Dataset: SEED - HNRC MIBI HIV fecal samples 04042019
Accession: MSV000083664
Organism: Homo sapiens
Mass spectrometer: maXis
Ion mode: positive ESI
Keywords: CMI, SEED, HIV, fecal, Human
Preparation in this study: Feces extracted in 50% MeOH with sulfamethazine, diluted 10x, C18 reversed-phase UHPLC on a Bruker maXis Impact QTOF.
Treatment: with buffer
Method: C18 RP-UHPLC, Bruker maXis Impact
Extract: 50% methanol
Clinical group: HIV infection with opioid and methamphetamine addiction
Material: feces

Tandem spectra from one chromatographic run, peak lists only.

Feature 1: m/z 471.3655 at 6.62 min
mz 233.2069 abund 100
mz 121.0732 abund 95
mz 165.1025 abund 56
mz 277.2362 abund 53
mz 133.0953 abund 39
mz 89.0659 abund 38
mz 147.0908 abund 35
mz 234.2103 abund 20
mz 209.1319 abund 14
mz 278.2395 abund 11
mz 149.1065 abund 11
mz 359.2317 abund 11
mz 177.1286 abund 10
mz 122.0768 abund 10
mz 93.0762 abund 9
mz 135.0898 abund 7
mz 166.1058 abund 7
mz 163.1231 abund 6
mz 119.0573 abund 5
mz 150.0781 abund 5
mz 119.0938 abund 5
mz 148.0943 abund 5
mz 159.1283 abund 4
mz 91.0607 abund 4
mz 135.1265 abund 3
mz 134.0988 abund 3

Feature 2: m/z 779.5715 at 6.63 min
mz 277.2364 abund 100
mz 133.0952 abund 96
mz 233.2068 abund 76
mz 89.0659 abund 45
mz 177.1248 abund 41
mz 165.1026 abund 23
mz 278.2400 abund 21
mz 147.0907 abund 18
mz 121.0731 abund 18
mz 234.2104 abund 13
mz 321.2655 abund 13
mz 175.1091 abund 12
mz 259.2245 abund 12
mz 131.0795 abund 12
mz 87.0504 abund 11
mz 149.1065 abund 10
mz 221.1538 abund 9
mz 209.1322 abund 9
mz 191.1203 abund 8
mz 134.0986 abund 8
mz 779.5707 abund 7
mz 303.2534 abund 6
mz 275.2572 abund 6
mz 211.1476 abund 6
mz 193.1360 abund 5
mz 167.1182 abund 5
mz 163.1231 abund 5
mz 178.1283 abund 5
mz 255.1776 abund 4
mz 265.1838 abund 4
mz 235.1496 abund 3
mz 309.2132 abund 3
mz 219.1385 abund 3
mz 247.2232 abund 3

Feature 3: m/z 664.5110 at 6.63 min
mz 277.2363 abund 100
mz 133.0952 abund 88
mz 233.2068 abund 71
mz 664.5104 abund 43
mz 177.1248 abund 41
mz 89.0659 abund 38
mz 647.4826 abund 37
mz 165.1026 abund 28
mz 278.2401 abund 20
mz 121.0731 abund 19
mz 147.0908 abund 17
mz 321.2655 abund 15
mz 648.4868 abund 15
mz 209.1320 abund 13
mz 234.2102 abund 13
mz 535.3492 abund 11
mz 221.1541 abund 11
mz 259.2239 abund 10
mz 149.1064 abund 7
mz 131.0795 abund 7
mz 175.1091 abund 7
mz 191.1206 abund 6
mz 134.0985 abund 6
mz 87.0500 abund 5
mz 211.1477 abund 5
mz 265.1842 abund 5
mz 303.2540 abund 5
mz 167.1181 abund 5
mz 163.1235 abund 4
mz 309.2133 abund 4
mz 235.1495 abund 4
mz 322.2694 abund 4
mz 365.2354 abund 4
mz 178.1277 abund 4
mz 275.2569 abund 4
mz 166.1058 abund 3

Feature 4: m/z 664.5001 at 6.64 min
mz 277.2317 abund 100
mz 133.0930 abund 89
mz 233.2030 abund 71
mz 177.1218 abund 42
mz 664.4994 abund 40
mz 89.0643 abund 38
mz 647.4720 abund 34
mz 165.0999 abund 29
mz 278.2352 abund 21
mz 121.0712 abund 20
mz 147.0883 abund 18
mz 321.2600 abund 15
mz 648.4750 abund 14
mz 234.2065 abund 12
mz 209.1284 abund 12
mz 535.3410 abund 11
mz 221.1508 abund 10
mz 259.2202 abund 9
mz 175.1061 abund 8
mz 149.1041 abund 7
mz 191.1167 abund 7
mz 131.0772 abund 7
mz 134.0965 abund 5
mz 265.1791 abund 5
mz 87.0485 abund 5
mz 211.1444 abund 5
mz 303.2477 abund 5
mz 163.1200 abund 4
mz 178.1257 abund 4
mz 167.1155 abund 4
mz 309.2074 abund 4
mz 365.2293 abund 4
mz 235.1449 abund 4
mz 322.2643 abund 4
mz 275.2523 abund 3
mz 193.1326 abund 3

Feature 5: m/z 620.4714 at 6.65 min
mz 277.2317 abund 100
mz 133.0929 abund 85
mz 233.2030 abund 76
mz 89.0644 abund 39
mz 177.1220 abund 38
mz 165.0998 abund 35
mz 603.4429 abund 34
mz 121.0711 abund 26
mz 620.4709 abund 25
mz 278.2354 abund 21
mz 147.0882 abund 20
mz 491.3121 abund 16
mz 209.1287 abund 14
mz 321.2601 abund 14
mz 234.2061 abund 14
mz 604.4478 abund 12
mz 221.1505 abund 10
mz 259.2198 abund 8
mz 149.1041 abund 7
mz 191.1173 abund 6
mz 134.0965 abund 6
mz 131.0772 abund 5
mz 87.0488 abund 5
mz 175.1062 abund 5
mz 211.1443 abund 5
mz 265.1794 abund 5
mz 163.1207 abund 4
mz 492.3156 abund 4
mz 166.1034 abund 4
mz 167.1155 abund 4
mz 343.2155 abund 4
mz 253.1570 abund 4
mz 303.2485 abund 4
mz 322.2646 abund 4
mz 178.1254 abund 3
mz 235.1459 abund 3

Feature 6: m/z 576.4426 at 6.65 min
mz 277.2316 abund 100
mz 233.2030 abund 86
mz 133.0930 abund 82
mz 165.0998 abund 44
mz 89.0645 abund 41
mz 121.0711 abund 35
mz 177.1221 abund 35
mz 559.4147 abund 30
mz 447.2834 abund 23
mz 147.0884 abund 22
mz 278.2354 abund 21
mz 209.1288 abund 17
mz 234.2065 abund 16
mz 321.2601 abund 12
mz 576.4417 abund 12
mz 560.4182 abund 11
mz 221.1502 abund 7
mz 149.1042 abund 7
mz 259.2203 abund 7
mz 448.2874 abund 6
mz 134.0962 abund 6
mz 191.1171 abund 5
mz 166.1035 abund 5
mz 163.1205 abund 5
mz 87.0485 abund 4
mz 131.0772 abund 4
mz 359.2264 abund 4
mz 321.2000 abund 4
mz 167.1146 abund 3
mz 253.1580 abund 3
mz 265.1784 abund 3
mz 178.1262 abund 3
mz 122.0749 abund 3
mz 175.1068 abund 3
mz 135.0888 abund 3
mz 403.2545 abund 3

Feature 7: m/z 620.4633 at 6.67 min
mz 277.2280 abund 100
mz 133.0911 abund 84
mz 233.1999 abund 80
mz 89.0632 abund 43
mz 177.1196 abund 38
mz 165.0978 abund 37
mz 603.4356 abund 33
mz 121.0695 abund 27
mz 620.4623 abund 24
mz 278.2316 abund 21
mz 147.0864 abund 21
mz 209.1258 abund 15
mz 491.3059 abund 15
mz 234.2035 abund 14
mz 321.2560 abund 14
mz 604.4391 abund 13
mz 221.1474 abund 9
mz 259.2168 abund 8
mz 149.1022 abund 8
mz 134.0948 abund 6
mz 191.1143 abund 6
mz 87.0476 abund 5
mz 131.0753 abund 5
mz 175.1040 abund 5
mz 163.1185 abund 5
mz 492.3090 abund 4
mz 265.1754 abund 4
mz 211.1409 abund 4
mz 166.1014 abund 4
mz 303.2446 abund 4
mz 167.1130 abund 4
mz 343.2103 abund 4
mz 178.1232 abund 3
mz 235.1425 abund 3
mz 322.2593 abund 3
mz 275.2485 abund 3

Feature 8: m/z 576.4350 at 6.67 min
mz 277.2280 abund 100
mz 233.1998 abund 81
mz 133.0911 abund 78
mz 165.0978 abund 42
mz 89.0633 abund 39
mz 177.1196 abund 33
mz 121.0695 abund 33
mz 559.4070 abund 30
mz 447.2774 abund 22
mz 278.2316 abund 21
mz 147.0865 abund 21
mz 209.1258 abund 17
mz 234.2034 abund 15
mz 321.2559 abund 12
mz 576.4343 abund 12
mz 560.4104 abund 11
mz 149.1021 abund 7
mz 221.1472 abund 7
mz 259.2165 abund 7
mz 448.2805 abund 6
mz 134.0947 abund 6
mz 191.1146 abund 5
mz 166.1010 abund 5
mz 163.1183 abund 5
mz 167.1129 abund 4
mz 359.2217 abund 4
mz 87.0475 abund 4
mz 131.0753 abund 3
mz 211.1408 abund 3
mz 253.1535 abund 3
mz 321.1954 abund 3
mz 178.1233 abund 3
mz 122.0732 abund 3
mz 175.1039 abund 3
mz 403.2502 abund 3
mz 265.1754 abund 3

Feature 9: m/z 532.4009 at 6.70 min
mz 277.2245 abund 100
mz 233.1971 abund 99
mz 133.0897 abund 85
mz 165.0959 abund 63
mz 121.0681 abund 58
mz 89.0623 abund 48
mz 403.2448 abund 40
mz 177.1177 abund 32
mz 515.3737 abund 29
mz 147.0846 abund 27
mz 209.1234 abund 25
mz 278.2284 abund 20
mz 234.2004 abund 19
mz 321.2524 abund 12
mz 149.1006 abund 11
mz 516.3773 abund 9
mz 404.2482 abund 9
mz 166.0988 abund 7
mz 163.1165 abund 7
mz 221.1447 abund 6
mz 315.1893 abund 6
mz 359.2170 abund 6
mz 134.0930 abund 6
mz 532.3999 abund 5
mz 259.2137 abund 5
mz 122.0716 abund 5
mz 191.1125 abund 5
mz 135.0852 abund 4
mz 210.1272 abund 4
mz 253.1511 abund 4
mz 271.1626 abund 4
mz 299.1790 abund 4
mz 167.1108 abund 3
mz 119.0522 abund 3
mz 87.0469 abund 3
mz 211.1387 abund 3

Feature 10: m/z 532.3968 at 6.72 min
mz 277.2224 abund 100
mz 233.1953 abund 95
mz 133.0886 abund 90
mz 121.0672 abund 75
mz 165.0945 abund 74
mz 89.0616 abund 58
mz 403.2415 abund 46
mz 177.1164 abund 36
mz 147.0835 abund 33
mz 515.3698 abund 30
mz 209.1215 abund 29
mz 278.2260 abund 21
mz 234.1989 abund 18
mz 149.0990 abund 17
mz 404.2456 abund 11
mz 321.2497 abund 10
mz 163.1151 abund 10
mz 135.0833 abund 9
mz 166.0977 abund 9
mz 516.3725 abund 8
mz 315.1873 abund 7
mz 134.0919 abund 7
mz 221.1432 abund 7
mz 191.1107 abund 6
mz 532.3952 abund 6
mz 122.0710 abund 6
mz 359.2147 abund 6
mz 259.2119 abund 5
mz 119.0515 abund 5
mz 87.0459 abund 5
mz 93.0716 abund 4
mz 253.1489 abund 4
mz 210.1251 abund 4
mz 148.0871 abund 4
mz 271.1589 abund 4
mz 167.1093 abund 3

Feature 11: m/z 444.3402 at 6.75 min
mz 121.0665 abund 100
mz 165.0934 abund 64
mz 315.1859 abund 60
mz 133.0878 abund 42
mz 233.1940 abund 38
mz 89.0605 abund 30
mz 277.2207 abund 27
mz 209.1203 abund 22
mz 147.0829 abund 13
mz 149.0989 abund 12
mz 177.1162 abund 11
mz 316.1888 abund 11
mz 234.1982 abund 8
mz 166.0969 abund 7
mz 337.1685 abund 7
mz 122.0697 abund 7
mz 163.1149 abund 6
mz 271.2091 abund 6
mz 135.0833 abund 6
mz 278.2262 abund 6
mz 255.2141 abund 6
mz 156.0791 abund 5
mz 427.3132 abund 5
mz 127.0387 abund 5
mz 271.1580 abund 5
mz 273.2259 abund 5
mz 93.0716 abund 5
mz 119.0501 abund 4
mz 161.1349 abund 4
mz 109.0456 abund 4
mz 199.0960 abund 4
mz 134.0915 abund 4
mz 227.1329 abund 3
mz 171.0640 abund 3

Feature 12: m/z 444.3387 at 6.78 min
mz 121.0665 abund 100
mz 165.0927 abund 71
mz 315.1833 abund 61
mz 233.1936 abund 45
mz 89.0606 abund 43
mz 133.0867 abund 39
mz 277.2198 abund 32
mz 209.1205 abund 29
mz 147.0811 abund 23
mz 149.0975 abund 21
mz 271.2083 abund 14
mz 316.1868 abund 13
mz 109.0469 abund 13
mz 122.0697 abund 13
mz 255.2139 abund 11
mz 177.1197 abund 11
mz 93.0706 abund 10
mz 427.3118 abund 10
mz 135.0806 abund 9
mz 166.0980 abund 9
mz 234.1993 abund 8
mz 227.1309 abund 8
mz 163.1161 abund 7
mz 337.1657 abund 7
mz 273.2280 abund 7
mz 111.0457 abund 7
mz 119.0509 abund 6
mz 278.2253 abund 6
mz 156.0794 abund 6
mz 253.1988 abund 5
mz 119.0851 abund 5
mz 361.1397 abund 4
mz 199.0958 abund 4
mz 377.2020 abund 4
mz 98.0344 abund 4
mz 127.0387 abund 4

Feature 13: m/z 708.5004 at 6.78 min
mz 133.0874 abund 100
mz 277.2197 abund 92
mz 233.1923 abund 51
mz 177.1151 abund 49
mz 708.4991 abund 45
mz 89.0613 abund 44
mz 691.4725 abund 31
mz 165.0930 abund 20
mz 149.0975 abund 19
mz 121.0655 abund 17
mz 278.2235 abund 17
mz 692.4729 abund 16
mz 321.2469 abund 15
mz 147.0817 abund 13
mz 221.1410 abund 12
mz 175.0976 abund 11
mz 87.0447 abund 11
mz 209.1212 abund 11
mz 131.0717 abund 11
mz 134.0903 abund 10
mz 163.1151 abund 9
mz 259.2087 abund 8
mz 265.1690 abund 8
mz 234.1975 abund 8
mz 579.3436 abund 7
mz 247.2105 abund 7
mz 625.4003 abund 6
mz 178.1197 abund 6
mz 166.0932 abund 6
mz 144.0799 abund 6
mz 309.1929 abund 5
mz 191.1109 abund 5
mz 580.3508 abund 5
mz 167.1079 abund 4
mz 235.1366 abund 4
mz 353.2146 abund 4

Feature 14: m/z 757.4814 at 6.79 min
mz 757.4808 abund 100
mz 89.0609 abund 1
mz 755.4659 abund 1
mz 133.0875 abund 1
mz 754.5289 abund 1
mz 177.1139 abund 1

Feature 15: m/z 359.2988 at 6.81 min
mz 135.1180 abund 100
mz 149.1345 abund 93
mz 107.0845 abund 87
mz 359.3001 abund 84
mz 121.1011 abund 77
mz 163.1499 abund 70
mz 257.1466 abund 68
mz 239.1355 abund 63
mz 95.0871 abund 58
mz 195.1412 abund 51
mz 109.1071 abund 48
mz 93.0701 abund 45
mz 249.1177 abund 43
mz 177.1634 abund 42
mz 203.1848 abund 39
mz 123.1181 abund 38
mz 119.0830 abund 38
mz 147.1174 abund 37
mz 207.1405 abund 33
mz 177.1307 abund 33
mz 263.2043 abund 30
mz 121.0651 abund 27
mz 275.1595 abund 27
mz 249.1848 abund 25
mz 175.1503 abund 24
mz 209.1575 abund 24
mz 150.1359 abund 23
mz 151.1498 abund 22
mz 324.2774 abund 22
mz 235.1711 abund 21
mz 81.0702 abund 21
mz 171.1162 abund 20
mz 110.1018 abund 20
mz 187.1504 abund 20

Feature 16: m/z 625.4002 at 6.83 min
mz 625.4000 abund 100
mz 622.0359 abund 97
mz 623.0388 abund 25
mz 540.0129 abund 13
mz 477.9949 abund 5
mz 558.0235 abund 5
mz 393.9756 abund 3

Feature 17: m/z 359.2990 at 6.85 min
mz 135.1185 abund 100
mz 95.0865 abund 77
mz 121.1025 abund 69
mz 149.1342 abund 68
mz 107.0866 abund 59
mz 109.1021 abund 47
mz 163.1502 abund 46
mz 133.1027 abund 32
mz 359.2977 abund 30
mz 147.1182 abund 29
mz 81.0707 abund 29
mz 93.0711 abund 26
mz 177.1657 abund 23
mz 161.1328 abund 22
mz 195.1410 abund 22
mz 189.1658 abund 19
mz 123.1180 abund 17
mz 119.0866 abund 16
mz 249.1873 abund 16
mz 145.1035 abund 15
mz 163.1143 abund 15
mz 175.1497 abund 14
mz 177.1287 abund 13
mz 217.1970 abund 12
mz 151.1132 abund 12
mz 263.2044 abund 12
mz 150.1381 abund 12
mz 105.0710 abund 12
mz 209.1560 abund 12
mz 323.2773 abund 11
mz 181.1272 abund 11
mz 173.1341 abund 11
mz 136.1205 abund 11
mz 203.1812 abund 11
mz 187.1502 abund 10
mz 91.0560 abund 10

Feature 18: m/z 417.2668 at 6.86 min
mz 417.2661 abund 100
mz 315.2333 abund 16
mz 357.2434 abund 6
mz 339.2335 abund 6
mz 397.2446 abund 3
mz 316.2399 abund 2
mz 415.2543 abund 2
mz 358.2464 abund 2
mz 415.3081 abund 1
mz 340.2388 abund 1
mz 149.1317 abund 1
mz 147.0834 abund 1
mz 159.1175 abund 1
mz 317.2501 abund 1
mz 163.1485 abund 1
mz 247.2043 abund 1
mz 399.3311 abund 1
mz 87.0457 abund 1
mz 215.1807 abund 1
mz 107.0865 abund 1
mz 398.2433 abund 1

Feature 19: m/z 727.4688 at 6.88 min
mz 727.4696 abund 100
mz 133.0864 abund 1

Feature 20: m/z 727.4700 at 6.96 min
mz 727.4700 abund 100
mz 177.1140 abund 1

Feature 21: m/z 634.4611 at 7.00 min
mz 291.2354 abund 100
mz 133.0872 abund 100
mz 247.2090 abund 74
mz 89.0607 abund 51
mz 177.1142 abund 46
mz 165.0926 abund 35
mz 617.4315 abund 31
mz 121.0660 abund 30
mz 292.2387 abund 21
mz 147.0815 abund 20
mz 634.4600 abund 19
mz 248.2114 abund 16
mz 491.2915 abund 14
mz 209.1196 abund 14
mz 221.1406 abund 13
mz 618.4368 abund 12
mz 335.2643 abund 10
mz 163.1131 abund 9
mz 134.0912 abund 8
mz 149.0979 abund 8
mz 85.1028 abund 8
mz 273.2239 abund 8
mz 175.0985 abund 8
mz 339.2267 abund 7
mz 210.1236 abund 7
mz 135.0823 abund 7
mz 211.1346 abund 7
mz 191.1075 abund 6
mz 131.0710 abund 6
mz 167.1076 abund 6
mz 357.2410 abund 6
mz 265.1708 abund 6
mz 87.0450 abund 5
mz 193.1237 abund 5
mz 317.2479 abund 5
mz 274.2271 abund 5

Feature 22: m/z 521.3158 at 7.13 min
mz 521.3152 abund 100
mz 519.3319 abund 4
mz 345.2384 abund 1
mz 469.2478 abund 1
mz 271.1539 abund 1
mz 165.0926 abund 1
mz 481.3665 abund 1
mz 475.3062 abund 1
mz 346.2492 abund 1
mz 227.1234 abund 1
mz 199.0590 abund 1

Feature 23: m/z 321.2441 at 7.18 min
mz 321.2434 abund 100
mz 95.0873 abund 5

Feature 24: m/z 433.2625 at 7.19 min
mz 433.2619 abund 100
mz 431.2823 abund 28
mz 329.2483 abund 4
mz 430.3222 abund 3
mz 371.1941 abund 3
mz 330.2538 abund 3
mz 125.0235 abund 2
mz 353.1813 abund 2
mz 253.1968 abund 2
mz 355.2198 abund 1
mz 273.2207 abund 1

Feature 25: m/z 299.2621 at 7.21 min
mz 141.1291 abund 100
mz 81.0712 abund 77
mz 95.0866 abund 69
mz 123.1177 abund 60
mz 109.1021 abund 48
mz 107.0865 abund 35
mz 71.0864 abund 31
mz 133.1025 abund 27
mz 97.1021 abund 22
mz 79.0554 abund 20
mz 147.1184 abund 20
mz 83.0866 abund 19
mz 121.1026 abund 17
mz 161.1343 abund 16
mz 169.1605 abund 16
mz 245.2298 abund 15
mz 91.0557 abund 15
mz 119.0864 abund 14
mz 253.2555 abund 13
mz 93.0704 abund 12
mz 67.0553 abund 11
mz 137.1341 abund 11
mz 142.1324 abund 11
mz 105.0708 abund 11
mz 235.2449 abund 10
mz 69.0708 abund 10
mz 135.1185 abund 9
mz 175.1510 abund 9
mz 163.1496 abund 8
mz 151.1508 abund 8
mz 183.1769 abund 7
mz 137.0975 abund 6
mz 124.1211 abund 6
mz 149.1335 abund 6
mz 151.1127 abund 6
mz 263.2409 abund 5

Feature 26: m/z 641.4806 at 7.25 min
mz 343.2264 abund 100
mz 299.2619 abund 39
mz 281.2513 abund 38
mz 344.2306 abund 17
mz 141.1292 abund 16
mz 253.2558 abund 12
mz 263.2406 abund 11
mz 323.2988 abund 10
mz 245.2292 abund 9
mz 282.2545 abund 7
mz 300.2652 abund 7
mz 121.1023 abund 6
mz 287.2763 abund 6
mz 95.0869 abund 6
mz 135.1183 abund 5
mz 109.1023 abund 5
mz 97.1019 abund 5
mz 123.1175 abund 5
mz 161.1336 abund 4
mz 147.1185 abund 4
mz 305.2871 abund 4
mz 111.1180 abund 4
mz 133.1024 abund 4
mz 149.1331 abund 3
mz 179.1810 abund 3
mz 163.1485 abund 3
mz 81.0705 abund 3
mz 264.2424 abund 3

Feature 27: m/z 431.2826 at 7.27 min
mz 431.2816 abund 100
mz 329.2485 abund 21
mz 330.2516 abund 6
mz 401.2738 abund 4
mz 125.0206 abund 3
mz 353.2469 abund 3
mz 429.3238 abund 2
mz 371.2586 abund 2
mz 402.2721 abund 1
mz 151.0806 abund 1
mz 217.1993 abund 1
mz 95.0877 abund 1
mz 372.2657 abund 1
mz 139.0771 abund 1
mz 113.0609 abund 1
mz 133.0863 abund 1
mz 331.2541 abund 1
mz 165.0914 abund 1

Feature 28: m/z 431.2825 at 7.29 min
mz 431.2811 abund 100
mz 329.2475 abund 17
mz 125.0222 abund 5
mz 401.2698 abund 5
mz 330.2525 abund 4
mz 371.2578 abund 3
mz 337.2090 abund 3
mz 429.3223 abund 2
mz 151.0763 abund 2
mz 353.2504 abund 1
mz 402.2808 abund 1
mz 165.0885 abund 1
mz 353.1818 abund 1
mz 81.0708 abund 1
mz 119.0877 abund 1

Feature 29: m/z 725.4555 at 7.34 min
mz 725.4535 abund 100
mz 133.0869 abund 2
mz 89.0602 abund 2
mz 722.5025 abund 1
mz 177.1158 abund 1
mz 117.0913 abund 1
mz 102.0682 abund 1
mz 277.2207 abund 1
mz 124.0818 abund 1
mz 221.1428 abund 1
mz 278.2178 abund 1
mz 101.0626 abund 1
mz 343.2268 abund 1
mz 377.2679 abund 1
mz 722.4359 abund 1

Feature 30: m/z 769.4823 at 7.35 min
mz 769.4835 abund 100
mz 177.1147 abund 3
mz 133.0859 abund 3
mz 361.2298 abund 2
mz 766.5273 abund 2
mz 89.0607 abund 2
mz 124.0796 abund 2
mz 166.0902 abund 2
mz 377.2711 abund 1
mz 767.5382 abund 1
mz 117.0912 abund 1
mz 115.0768 abund 1
